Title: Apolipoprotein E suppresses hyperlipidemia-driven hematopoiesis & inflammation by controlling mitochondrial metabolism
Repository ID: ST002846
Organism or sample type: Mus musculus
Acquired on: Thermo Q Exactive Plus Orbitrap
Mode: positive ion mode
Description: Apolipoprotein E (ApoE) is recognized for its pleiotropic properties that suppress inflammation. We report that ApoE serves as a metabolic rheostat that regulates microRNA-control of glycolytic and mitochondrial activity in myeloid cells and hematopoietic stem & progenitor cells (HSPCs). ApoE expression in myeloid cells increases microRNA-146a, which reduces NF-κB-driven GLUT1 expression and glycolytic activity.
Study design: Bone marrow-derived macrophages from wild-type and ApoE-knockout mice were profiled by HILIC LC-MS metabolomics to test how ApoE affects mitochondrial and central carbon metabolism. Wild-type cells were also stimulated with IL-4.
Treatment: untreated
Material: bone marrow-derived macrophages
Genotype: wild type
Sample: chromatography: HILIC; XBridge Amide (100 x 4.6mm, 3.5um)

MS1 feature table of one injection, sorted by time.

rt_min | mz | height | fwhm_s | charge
10.70 | 351.2311 | 3.6e5 | 49 | -
10.70 | 642.0309 | 3.3e5 | 20 | -
10.70 | 851.0041 | 2.2e5 | 8 | -
10.70 | 149.2512 | 2.0e5 | 16 | -
10.73 | 784.9761 | 8.7e5 | 42 | -
10.73 | 831.9922 | 2.8e5 | 39 | -
10.73 | 872.9936 | 2.6e5 | 23 | -
10.76 | 649.9912 | 1.1e6 | 41 | -
10.76 | 609.4906 | 3.9e5 | 20 | 2
10.76 | 186.9704 | 3.3e5 | 10 | -
10.76 | 268.6923 | 3.1e5 | 36 | -
10.76 | 621.9748 | 2.1e5 | 13 | -
10.76 | 79.9998 | 1.5e5 | 13 | -
10.79 | 433.0438 | 4.8e5 | 65 | -
10.79 | 749.9879 | 4.5e5 | 34 | -
10.79 | 269.0261 | 4.1e5 | 13 | -
10.79 | 266.9557 | 3.7e5 | 11 | -
10.79 | 674.5256 | 3.6e5 | 13 | -
10.81 | 433.0351 | 1.2e6 | 140 | -
10.81 | 721.0167 | 1.1e6 | 39 | -
10.81 | 597.0496 | 5.6e5 | 11 | -
10.81 | 272.0063 | 4.8e5 | 129 | -
10.81 | 679.0709 | 4.2e5 | 44 | -
10.81 | 598.9904 | 3.6e5 | 15 | -
10.81 | 350.7734 | 3.4e5 | 57 | -
10.81 | 187.1725 | 2.9e5 | 62 | -
10.81 | 797.5308 | 2.8e5 | 10 | 2
10.81 | 639.5142 | 2.2e5 | 13 | -
10.81 | 84.6676 | 1.8e5 | 23 | -
10.84 | 506.0359 | 1.3e6 | 13 | -
10.84 | 84.5565 | 1.2e6 | 41 | -
10.84 | 588.0382 | 1.1e6 | 13 | -
10.84 | 670.0416 | 1.1e6 | 11 | -
10.84 | 216.0628 | 1.1e6 | 13 | -
10.84 | 834.0452 | 7.6e5 | 11 | -
10.84 | 63.9985 | 7.2e5 | 29 | -
10.84 | 597.0595 | 7.2e5 | 137 | -
10.84 | 84.5549 | 6.4e5 | 42 | -
10.84 | 885.0198 | 6.2e5 | 41 | -
10.84 | 715.5266 | 5.1e5 | 11 | -
10.84 | 682.0195 | 5.0e5 | 31 | -
10.84 | 146.0246 | 4.9e5 | 20 | -
10.84 | 872.4927 | 4.9e5 | 36 | -
10.84 | 762.5179 | 4.5e5 | 26 | -
10.84 | 790.9903 | 4.4e5 | 31 | -
10.84 | 633.5249 | 3.7e5 | 7 | -
10.84 | 463.0154 | 2.5e5 | 20 | -
10.84 | 64.0517 | 2.5e5 | 36 | -
10.84 | 80.0005 | 2.0e5 | 10 | -
10.87 | 752.0430 | 5.8e5 | 15 | -
10.87 | 474.0058 | 5.5e5 | 15 | -
10.87 | 664.9976 | 2.9e5 | 15 | -
10.87 | 159.1128 | 2.6e5 | 31 | -
10.87 | 392.0272 | 2.4e5 | 31 | -
10.87 | 703.9771 | 2.0e5 | 13 | -
10.89 | 374.9624 | 1.5e6 | 60 | -
10.89 | 433.0290 | 1.0e6 | 140 | -
10.89 | 105.0385 | 7.9e5 | 29 | -
10.89 | 515.0386 | 6.9e5 | 44 | -
10.89 | 186.9635 | 6.1e5 | 20 | -
10.89 | 268.9446 | 5.7e5 | 10 | -
10.89 | 269.0501 | 5.3e5 | 62 | -
10.89 | 64.0209 | 4.9e5 | 46 | -
10.89 | 269.1183 | 2.4e5 | 34 | -
10.89 | 64.0294 | 2.1e5 | 41 | -
10.92 | 269.0179 | 1.3e6 | 143 | -
10.92 | 65.0130 | 9.5e5 | 142 | -
10.92 | 731.9941 | 8.1e5 | 38 | -
10.92 | 813.9963 | 6.3e5 | 38 | -
10.92 | 351.0301 | 6.0e5 | 67 | -
10.92 | 844.5217 | 5.0e5 | 10 | -
10.92 | 855.4993 | 3.3e5 | 21 | -
10.92 | 351.0364 | 3.2e5 | 16 | -
10.92 | 187.2627 | 2.1e5 | 44 | -
10.92 | 507.0398 | 1.9e5 | 8 | -
10.95 | 608.9903 | 1.2e6 | 39 | -
10.95 | 871.9924 | 9.8e5 | 24 | -
10.95 | 105.0459 | 8.7e5 | 39 | -
10.95 | 105.0045 | 5.6e5 | 23 | -
10.95 | 803.5201 | 4.6e5 | 15 | -
10.95 | 63.9094 | 2.5e5 | 18 | -
10.95 | 145.9576 | 2.0e5 | 93 | -
10.98 | 63.9806 | 2.8e5 | 46 | -
11.00 | 854.9963 | 5.5e5 | 36 | -
11.00 | 585.9849 | 4.8e5 | 33 | -
11.00 | 105.0147 | 1.8e5 | 21 | -
11.03 | 104.9968 | 1.5e6 | 16 | -
11.03 | 544.4833 | 6.7e5 | 51 | 2
11.03 | 187.0859 | 6.7e5 | 23 | -
11.03 | 78.0314 | 6.4e5 | 142 | -
11.03 | 148.0230 | 4.9e5 | 29 | -
11.03 | 764.0228 | 3.9e5 | 134 | -
11.03 | 104.9993 | 3.4e5 | 21 | -
11.03 | 656.9645 | 3.3e5 | 23 | -
11.03 | 187.3508 | 2.8e5 | 18 | -
11.03 | 90.9767 | 1.9e5 | 16 | -
11.06 | 597.5118 | 1.2e6 | 42 | -
11.06 | 803.0199 | 1.2e6 | 42 | -
11.06 | 772.9949 | 7.4e5 | 41 | -
11.06 | 556.5102 | 7.0e5 | 28 | -
11.06 | 64.0338 | 6.6e5 | 24 | -
11.06 | 866.9779 | 6.3e5 | 41 | -
11.06 | 187.0208 | 4.8e5 | 24 | -
11.06 | 518.0149 | 4.7e5 | 38 | -
11.06 | 680.4899 | 4.6e5 | 16 | -
11.06 | 228.9833 | 4.2e5 | 57 | -
11.06 | 573.9916 | 4.1e5 | 16 | -
11.06 | 64.0213 | 4.1e5 | 24 | -
11.06 | 269.0437 | 3.9e5 | 16 | -
11.06 | 105.0543 | 2.1e5 | 18 | -
11.09 | 733.5196 | 1.1e6 | 13 | 2
11.09 | 269.1532 | 7.0e5 | 21 | -
11.09 | 816.0223 | 6.4e5 | 13 | -
11.09 | 610.5149 | 6.2e5 | 13 | -
11.09 | 775.0221 | 5.8e5 | 11 | -
11.09 | 857.0240 | 5.5e5 | 11 | -
11.09 | 485.9865 | 4.5e5 | 33 | -
11.09 | 274.0271 | 4.0e5 | 13 | -
11.09 | 233.0510 | 3.8e5 | 16 | -
11.09 | 187.0143 | 3.3e5 | 28 | -
11.09 | 721.4894 | 2.2e5 | 10 | -
11.09 | 84.6677 | 1.8e5 | 15 | -
11.09 | 149.2512 | 1.8e5 | 13 | -
11.11 | 105.0304 | 7.6e5 | 18 | -
11.11 | 105.0802 | 2.8e5 | 36 | -
11.14 | 815.5226 | 1.3e6 | 11 | -
11.14 | 774.5203 | 1.3e6 | 11 | -
11.14 | 856.5233 | 1.2e6 | 11 | -
11.14 | 692.5177 | 1.2e6 | 11 | -
11.14 | 186.6398 | 3.5e5 | 24 | -
11.14 | 104.8429 | 3.0e5 | 29 | -
11.14 | 268.3861 | 3.0e5 | 23 | -
11.14 | 63.9447 | 3.0e5 | 24 | -
11.14 | 64.0872 | 2.6e5 | 31 | -
11.14 | 762.4901 | 2.6e5 | 8 | -
11.14 | 80.0000 | 1.6e5 | 10 | -
11.14 | 105.1048 | 1.5e5 | 15 | -
11.17 | 409.1618 | 5.4e5 | 42 | -
11.17 | 667.9869 | 5.1e5 | 16 | -
11.17 | 270.9776 | 4.9e5 | 71 | -
11.17 | 652.0175 | 4.5e5 | 13 | -
11.17 | 119.0579 | 3.4e5 | 47 | -
11.17 | 187.5293 | 2.6e5 | 25 | -
11.17 | 105.2168 | 2.0e5 | 36 | -
11.19 | 690.9920 | 8.7e5 | 46 | 2
11.19 | 568.4908 | 7.1e5 | 10 | -
11.19 | 708.9879 | 4.9e5 | 34 | -
11.19 | 650.4928 | 4.6e5 | 15 | -
11.19 | 773.4945 | 3.8e5 | 13 | -
11.19 | 434.9845 | 3.4e5 | 60 | -
11.19 | 768.9999 | 2.9e5 | 21 | -
11.19 | 186.4650 | 2.5e5 | 24 | -
11.19 | 350.9274 | 2.3e5 | 20 | -
11.19 | 162.0500 | 2.0e5 | 11 | -
11.19 | 216.0220 | 2.0e5 | 13 | -
11.19 | 123.0028 | 1.6e5 | 10 | -
11.22 | 66.3326 | 1.3e6 | 8 | -
11.22 | 432.9732 | 1.3e6 | 140 | -
11.22 | 620.9707 | 1.3e6 | 46 | -
11.22 | 702.9730 | 1.2e6 | 44 | -
11.22 | 67.2485 | 9.2e5 | 15 | -
11.22 | 146.0131 | 6.2e5 | 29 | -
11.22 | 556.9947 | 5.4e5 | 33 | -
11.22 | 600.0179 | 4.8e5 | 82 | -
11.22 | 350.7700 | 3.6e5 | 31 | -
11.22 | 574.9630 | 2.5e5 | 10 | -
11.22 | 851.0032 | 2.2e5 | 10 | -
11.22 | 105.0548 | 1.7e5 | 15 | -
11.25 | 186.9059 | 8.5e5 | 41 | -
11.25 | 516.9870 | 8.2e5 | 42 | -
11.25 | 456.9654 | 7.8e5 | 20 | -
11.25 | 268.8445 | 7.4e5 | 36 | -
11.25 | 187.0251 | 7.1e5 | 7 | -
11.25 | 268.9703 | 6.4e5 | 16 | -
11.25 | 64.0184 | 5.7e5 | 21 | -
11.25 | 64.0214 | 4.8e5 | 16 | -
11.25 | 858.9901 | 4.2e5 | 29 | -
11.25 | 367.9782 | 3.8e5 | 15 | -
11.25 | 187.3513 | 3.5e5 | 7 | -
11.25 | 271.0637 | 3.1e5 | 11 | -
11.25 | 185.8094 | 2.8e5 | 13 | -
11.25 | 609.4911 | 2.8e5 | 8 | -
11.25 | 188.1914 | 2.4e5 | 13 | -
11.25 | 62.4864 | 1.8e5 | 34 | -
11.27 | 187.0084 | 8.0e5 | 34 | -
11.27 | 269.1489 | 5.7e5 | 10 | -
11.27 | 104.9980 | 5.4e5 | 39 | -
11.27 | 368.9731 | 3.2e5 | 11 | -
11.27 | 253.0247 | 3.1e5 | 7 | -
11.27 | 531.9854 | 2.2e5 | 21 | -
11.27 | 245.9579 | 2.0e5 | 10 | -
11.27 | 90.9766 | 1.9e5 | 10 | -
11.27 | 104.7691 | 1.9e5 | 26 | -
11.30 | 720.9991 | 3.4e5 | 7 | -
11.30 | 187.0223 | 1.7e5 | 8 | -
11.33 | 692.0069 | 8.7e5 | 8 | -
11.33 | 364.9806 | 7.4e5 | 8 | -
11.33 | 774.0091 | 6.9e5 | 8 | -
11.33 | 446.9835 | 5.6e5 | 7 | -
11.33 | 528.9861 | 3.2e5 | 8 | -
11.33 | 856.0112 | 3.0e5 | 8 | -
11.33 | 633.9672 | 1.5e5 | 7 | -
11.36 | 200.9745 | 1.5e6 | 10 | -
11.36 | 282.9776 | 1.1e6 | 10 | -
11.36 | 130.0499 | 4.7e5 | 16 | -
11.36 | 200.0407 | 4.6e5 | 18 | -
11.36 | 178.0588 | 4.4e5 | 13 | -
11.36 | 204.9674 | 4.4e5 | 48 | -
11.36 | 421.9550 | 2.4e5 | 12 | -
11.36 | 369.0252 | 2.1e5 | 8 | -
11.36 | 191.0400 | 2.1e5 | 30 | -
11.36 | 67.0418 | 1.8e5 | 124 | -
11.36 | 391.0069 | 1.8e5 | 8 | -
11.36 | 104.9997 | 1.7e5 | 17 | -
11.36 | 220.0191 | 1.7e5 | 12 | -
11.36 | 551.9649 | 1.6e5 | 13 | -
11.36 | 787.0029 | 1.3e5 | 7 | -
11.36 | 223.0187 | 1.3e5 | 15 | -
11.36 | 160.9820 | 1.1e5 | 10 | -
11.38 | 376.9915 | 1.5e6 | 10 | 1
11.38 | 219.0352 | 1.1e6 | 12 | -
11.38 | 458.9950 | 7.8e5 | 8 | -
11.38 | 540.9983 | 6.6e5 | 8 | -
11.38 | 235.9672 | 6.2e5 | 13 | -
11.38 | 297.9673 | 4.8e5 | 12 | -
11.38 | 241.0172 | 4.0e5 | 12 | -
11.38 | 334.0117 | 3.8e5 | 8 | -
11.38 | 355.9937 | 3.7e5 | 8 | -
11.38 | 622.9995 | 3.6e5 | 8 | -
11.38 | 339.9519 | 3.3e5 | 12 | -
11.38 | 705.0025 | 2.8e5 | 7 | -
11.38 | 237.9642 | 2.5e5 | 8 | -
11.38 | 330.0976 | 2.3e5 | 17 | -
11.38 | 334.1372 | 2.3e5 | 17 | -
11.38 | 377.9759 | 2.2e5 | 8 | -
11.38 | 285.0557 | 2.1e5 | 8 | -
11.38 | 260.9959 | 2.0e5 | 10 | -
11.38 | 347.0434 | 1.9e5 | 8 | -
11.38 | 447.9783 | 1.6e5 | 12 | -
11.38 | 331.0609 | 1.5e5 | 10 | -
11.38 | 461.9734 | 1.4e5 | 10 | -
11.38 | 289.0710 | 9.1e4 | 17 | -
11.38 | 272.0175 | 9.0e4 | 44 | -
11.41 | 280.0918 | 1.3e6 | 13 | -
11.41 | 193.9826 | 1.2e6 | 12 | -
11.41 | 156.0767 | 1.0e6 | 43 | 1
11.41 | 359.1241 | 8.4e5 | 17 | 1
11.41 | 215.9645 | 5.7e5 | 12 | -
11.41 | 257.9491 | 5.4e5 | 13 | -
11.41 | 239.9829 | 5.3e5 | 12 | -
11.41 | 386.1236 | 5.0e5 | 17 | -
11.41 | 288.0873 | 4.7e5 | 17 | -
11.41 | 321.9858 | 3.2e5 | 12 | -
11.41 | 553.9922 | 3.1e5 | 7 | -
11.41 | 510.0293 | 2.9e5 | 8 | -
11.41 | 430.1614 | 2.8e5 | 17 | -
11.41 | 88.0393 | 2.8e5 | 10 | -
11.41 | 532.0111 | 2.7e5 | 8 | -
11.41 | 402.0977 | 2.1e5 | 17 | -
11.41 | 259.9465 | 2.0e5 | 15 | -
11.41 | 282.0433 | 1.9e5 | 12 | -
11.41 | 219.0973 | 1.9e5 | 10 | -
11.41 | 349.0742 | 1.7e5 | 12 | -
11.41 | 261.9912 | 1.7e5 | 8 | -
11.41 | 116.0341 | 1.6e5 | 8 | -
11.41 | 457.1610 | 1.6e5 | 13 | -
11.41 | 336.1527 | 1.5e5 | 15 | -
11.41 | 460.9737 | 1.1e5 | 7 | -
11.41 | 74.0236 | 1.0e5 | 7 | -
11.41 | 195.9807 | 9.8e4 | 8 | -
11.41 | 293.9490 | 9.4e4 | 13 | -
11.41 | 84.0444 | 9.3e4 | 37 | -
11.44 | 362.0948 | 5.5e5 | 12 | -
11.44 | 375.0980 | 2.9e5 | 13 | -
11.44 | 379.9704 | 2.4e5 | 12 | -
11.44 | 275.9856 | 2.3e5 | 12 | -
11.44 | 296.0651 | 2.2e5 | 13 | -
11.44 | 178.0003 | 2.0e5 | 8 | -
11.44 | 266.1186 | 1.3e5 | 18 | -
11.44 | 250.1778 | 1.2e5 | 32 | -
11.44 | 112.8957 | 1.0e5 | 8 | -
11.44 | 271.9673 | 1.0e5 | 17 | -
11.44 | 194.9665 | 9.1e4 | 22 | -
11.44 | 112.0618 | 8.1e4 | 32 | -
11.47 | 417.1170 | 5.5e5 | 12 | -
11.47 | 387.1798 | 4.3e5 | 252 | -
11.47 | 439.0990 | 4.3e5 | 8 | -
11.47 | 252.1078 | 3.9e5 | 15 | -
11.47 | 315.0870 | 2.7e5 | 17 | -
11.47 | 422.0796 | 2.7e5 | 10 | -
11.47 | 104.1071 | 2.6e5 | 18 | -
11.47 | 461.0811 | 2.6e5 | 12 | -
11.47 | 105.0390 | 2.5e5 | 40 | -
11.47 | 274.0687 | 2.4e5 | 12 | -
11.47 | 302.1029 | 1.7e5 | 18 | -
11.47 | 274.0900 | 1.5e5 | 13 | -
11.47 | 330.0728 | 1.4e5 | 40 | -
11.47 | 387.9574 | 1.3e5 | 10 | -
11.47 | 216.0629 | 1.0e5 | 32 | -
11.47 | 352.1265 | 8.4e4 | 12 | -
11.47 | 224.0893 | 8.1e4 | 10 | -
11.47 | 151.0841 | 7.1e4 | 25 | -
11.49 | 400.0975 | 4.4e5 | 12 | -
11.49 | 162.0760 | 3.5e5 | 12 | -
11.49 | 296.0505 | 1.6e5 | 10 | -
11.49 | 222.0735 | 1.6e5 | 15 | -
11.49 | 318.0323 | 1.3e5 | 10 | -
11.49 | 316.0821 | 1.2e5 | 22 | -
11.49 | 210.0525 | 1.1e5 | 32 | -
11.49 | 184.0946 | 7.4e4 | 12 | -
11.52 | 332.0949 | 1.1e6 | 13 | 1
11.52 | 378.1156 | 7.4e5 | 12 | 1
11.52 | 122.9644 | 3.0e5 | 66 | -
11.52 | 266.1235 | 1.4e5 | 8 | -
11.52 | 458.0618 | 1.4e5 | 13 | -
11.52 | 387.1262 | 1.0e5 | 13 | -
11.52 | 504.0828 | 1.0e5 | 7 | -
11.52 | 84.0573 | 8.3e4 | 23 | -
11.55 | 265.1160 | 1.4e6 | 32 | -
11.55 | 281.0895 | 6.6e5 | 28 | 1
11.55 | 354.0768 | 5.9e5 | 13 | 1
11.55 | 251.0323 | 3.8e5 | 53 | -
11.55 | 376.0587 | 2.8e5 | 12 | -
11.55 | 161.9928 | 1.6e5 | 47 | -
11.55 | 292.1024 | 1.5e5 | 13 | -
11.55 | 209.0032 | 1.3e5 | 18 | -
11.55 | 329.0070 | 1.1e5 | 22 | -
11.55 | 425.1353 | 1.0e5 | 13 | -
11.55 | 294.0741 | 9.6e4 | 23 | -
11.55 | 390.9363 | 8.8e4 | 32 | -
11.55 | 215.1003 | 8.8e4 | 27 | -
11.55 | 268.1885 | 8.7e4 | 28 | -
11.55 | 304.0076 | 8.3e4 | 27 | -
11.55 | 382.9488 | 8.3e4 | 40 | -
11.55 | 282.0557 | 5.8e4 | 28 | -
11.58 | 194.0786 | 4.0e5 | 42 | -
11.58 | 426.9871 | 2.0e5 | 23 | -
11.58 | 276.1190 | 1.6e5 | 10 | -
11.58 | 388.1832 | 1.1e5 | 95 | -
11.58 | 262.9253 | 1.0e5 | 27 | -
11.58 | 287.0086 | 9.5e4 | 34 | -
11.58 | 424.9337 | 7.7e4 | 18 | -
11.58 | 253.0479 | 7.7e4 | 32 | -
11.58 | 245.9575 | 6.7e4 | 17 | -
11.58 | 293.9992 | 5.5e4 | 10 | -
11.58 | 411.0095 | 5.4e4 | 12 | -
11.61 | 260.9280 | 2.2e5 | 32 | -
11.61 | 308.9332 | 1.9e5 | 23 | -
11.61 | 123.9715 | 1.8e5 | 33 | -
11.61 | 247.0040 | 1.6e5 | 52 | -
11.61 | 178.9250 | 7.9e4 | 42 | -
11.61 | 311.0533 | 7.1e4 | 24 | -
11.61 | 204.9405 | 6.3e4 | 30 | -
11.61 | 280.9539 | 5.5e4 | 13 | -
11.61 | 96.0637 | 5.0e4 | 92 | -
11.63 | 62.9820 | 4.3e5 | 54 | -
11.63 | 300.9461 | 2.1e5 | 35 | -
11.63 | 202.9435 | 1.6e5 | 39 | -
11.63 | 268.9151 | 1.5e5 | 22 | -
11.63 | 147.9980 | 1.5e5 | 44 | -
11.63 | 300.9691 | 1.4e5 | 7 | -
11.63 | 342.9305 | 8.8e4 | 35 | -
11.66 | 404.2064 | 1.1e6 | 252 | 1
11.66 | 293.0718 | 6.3e5 | 10 | -
11.66 | 262.9816 | 3.8e5 | 47 | -
11.66 | 106.9715 | 3.3e5 | 54 | -
11.69 | 271.0899 | 6.6e5 | 10 | -
11.69 | 315.0536 | 4.1e5 | 10 | -
11.69 | 370.0519 | 4.0e5 | 13 | 1
11.69 | 397.0565 | 1.2e5 | 8 | -
11.69 | 508.9904 | 9.5e4 | 18 | -
11.69 | 250.9491 | 8.6e4 | 25 | -
11.69 | 296.0715 | 5.2e4 | 12 | -
11.72 | 348.0699 | 9.2e5 | 13 | -
11.72 | 260.0530 | 7.8e5 | 12 | -
11.72 | 282.0348 | 4.6e5 | 10 | -
11.72 | 344.9842 | 3.5e5 | 50 | -
11.72 | 304.0166 | 3.0e5 | 10 | -
11.72 | 392.0339 | 2.3e5 | 13 | -
11.72 | 325.9985 | 1.6e5 | 10 | -
11.72 | 345.1262 | 1.5e5 | 13 | -
11.72 | 140.1434 | 1.2e5 | 37 | -
11.72 | 180.9874 | 1.1e5 | 51 | -
11.72 | 246.9334 | 6.8e4 | 27 | -
11.72 | 274.1031 | 6.7e4 | 8 | -
11.75 | 242.9617 | 2.4e5 | 42 | -
11.75 | 220.0815 | 1.4e5 | 25 | -
11.75 | 210.9565 | 9.4e4 | 35 | -
11.75 | 126.0220 | 8.1e4 | 83 | -
11.75 | 367.1083 | 8.0e4 | 10 | -
11.75 | 398.1290 | 7.5e4 | 7 | -
11.75 | 220.9095 | 7.4e4 | 37 | -
11.75 | 225.0721 | 5.6e4 | 12 | -
11.75 | 220.9414 | 5.4e4 | 29 | -
11.75 | 367.1345 | 5.2e4 | 8 | -
11.77 | 219.0974 | 5.5e5 | 10 | 1
11.77 | 306.1293 | 4.8e5 | 10 | -
11.77 | 323.1446 | 3.1e5 | 12 | -
11.77 | 328.1111 | 2.2e5 | 10 | -
11.77 | 241.0793 | 1.8e5 | 10 | -
